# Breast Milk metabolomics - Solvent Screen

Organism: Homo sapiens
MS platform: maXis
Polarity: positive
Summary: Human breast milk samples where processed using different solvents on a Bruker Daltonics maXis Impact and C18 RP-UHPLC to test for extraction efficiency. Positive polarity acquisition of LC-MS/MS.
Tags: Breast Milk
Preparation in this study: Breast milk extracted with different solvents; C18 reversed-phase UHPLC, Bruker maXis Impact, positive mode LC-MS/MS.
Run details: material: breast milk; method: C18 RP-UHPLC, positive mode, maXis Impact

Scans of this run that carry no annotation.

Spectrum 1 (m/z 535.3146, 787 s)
- ++++ (50-100%): 535.312
- ++ (4-15%): 119.999	161.019	178.991	191.168	233.068	234.082	271.002	271.110	283.128	313.158	323.797	325.215	336.966	338.095	345.193	349.851	351.150	361.809	369.017	387.022	402.268	413.210	416.818	426.882	427.811	441.796	445.241	445.820	476.253	490.121	495.850	496.895	532.384	533.319	533.385

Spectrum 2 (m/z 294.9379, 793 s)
- ++++ (50-100%): 115.964	117.960
- +++ (15-50%): 133.974	211.950	229.954
- ++ (4-15%): 46.973	74.937	98.962	109.067	116.967	118.961	119.957	122.097	123.964	125.973	126.963	129.943	134.974	135.967	135.984	137.057	140.978	145.074	156.991	158.961	179.072	191.029	210.860	221.179	230.961	247.964	249.961	264.142	276.129	291.122	293.134

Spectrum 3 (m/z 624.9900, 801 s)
- ++++ (50-100%): 622.031
- +++ (15-50%): 247.932	413.981	540.015	623.047	623.376
- ++ (4-15%): 125.991	199.027	209.093	230.023	248.986	250.917	274.942	286.031	288.930	289.941	289.978	290.008	290.056	313.253	313.950	314.278	338.182	339.181	353.959	371.982	391.981	456.987	476.011	476.991	477.999	526.673	531.057	541.997	558.020	559.006

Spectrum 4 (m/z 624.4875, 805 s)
- ++++ (50-100%): 622.028
- +++ (15-50%): 540.005
- ++ (4-15%): 127.004	148.982	165.943	177.094	191.962	196.204	221.946	239.092	285.954	292.980	299.062	312.939	328.928	331.960	339.298	352.940	358.948	387.390	393.968	455.984	458.012	477.017	477.989	488.078	518.565	536.098	538.199	538.273	539.879	541.011	558.014	579.307	619.818	622.141

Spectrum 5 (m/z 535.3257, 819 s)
- ++++ (50-100%): 535.323
- ++ (4-15%): 172.044	182.946	201.864	219.875	223.964	226.034	235.018	237.212	248.879	253.004	271.109	286.138	297.953	314.890	329.166	336.812	351.201	361.808	399.149	401.822	441.821	449.817	451.226	459.812	472.791	475.828	489.800	495.886	515.519	519.530	532.390	532.587	533.363	533.427	533.519

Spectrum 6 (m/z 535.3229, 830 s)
- ++++ (50-100%): 535.323
- +++ (15-50%): 325.798	449.227
- ++ (4-15%): 111.007	111.042	124.916	217.060	293.171	303.824	304.945	312.173	318.789	319.816	359.170	361.792	363.022	363.177	363.791	371.096	375.236	379.805	381.845	405.239	407.247	410.804	451.664	467.126	477.815	489.232	489.305	491.275	495.828	532.275	532.431	533.390	533.468
